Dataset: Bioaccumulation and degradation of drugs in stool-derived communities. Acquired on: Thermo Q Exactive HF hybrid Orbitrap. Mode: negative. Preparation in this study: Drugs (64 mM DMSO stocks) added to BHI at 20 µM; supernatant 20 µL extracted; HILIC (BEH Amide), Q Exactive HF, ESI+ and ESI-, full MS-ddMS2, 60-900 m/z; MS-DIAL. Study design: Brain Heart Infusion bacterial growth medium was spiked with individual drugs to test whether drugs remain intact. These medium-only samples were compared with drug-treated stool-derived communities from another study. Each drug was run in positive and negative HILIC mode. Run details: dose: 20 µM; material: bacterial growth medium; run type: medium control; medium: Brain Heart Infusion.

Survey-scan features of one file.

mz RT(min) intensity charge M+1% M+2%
191.003 2.80 4.6e5 - - -
263.071 2.80 4.5e5 - - -
284.099 2.80 4.2e5 - - -
549.088 2.80 3.9e5 - - -
287.136 2.80 3.7e5 - - -
134.046 2.80 3.4e5 - - -
278.125 2.80 3.4e5 - - -
85.028 2.80 3.4e5 - - -
315.168 2.80 3.1e5 - - -
303.083 2.80 2.8e5 - - -
327.168 2.80 2.4e5 - - -
231.061 2.80 2.2e5 - - -
172.022 2.80 2.0e5 - - -
261.091 2.80 1.3e5 - - -
292.167 2.80 1.5e6 1 19 -
373.173 2.80 1.4e6 1 15 -
499.253 2.80 1.3e6 1 20 -
392.114 2.80 1.2e6 - - -
253.131 2.80 1.1e6 - - -
290.136 2.80 1.0e6 - - -
72.008 2.80 6.7e5 - - -
429.199 2.80 5.8e5 - - -
180.981 2.80 5.3e5 - - -
369.043 2.80 3.7e5 - - -
216.051 2.80 3.2e5 - - -
406.183 2.80 3.0e5 - - -
180.077 2.80 3.0e5 - - -
447.210 2.80 2.9e5 - - -
435.236 2.80 2.8e5 - - -
361.173 2.80 2.6e5 - - -
210.007 2.80 2.3e5 - - -
571.274 2.80 2.0e5 - - -
446.191 2.80 1.8e5 - - -
261.109 2.80 1.5e5 - - -
273.121 2.80 1.3e5 - - -
403.149 2.81 1.0e6 - - -
87.008 2.81 8.4e5 - - -
246.109 2.81 7.3e5 - - -
546.735 2.81 6.7e5 - - -
604.247 2.81 6.6e5 - - -
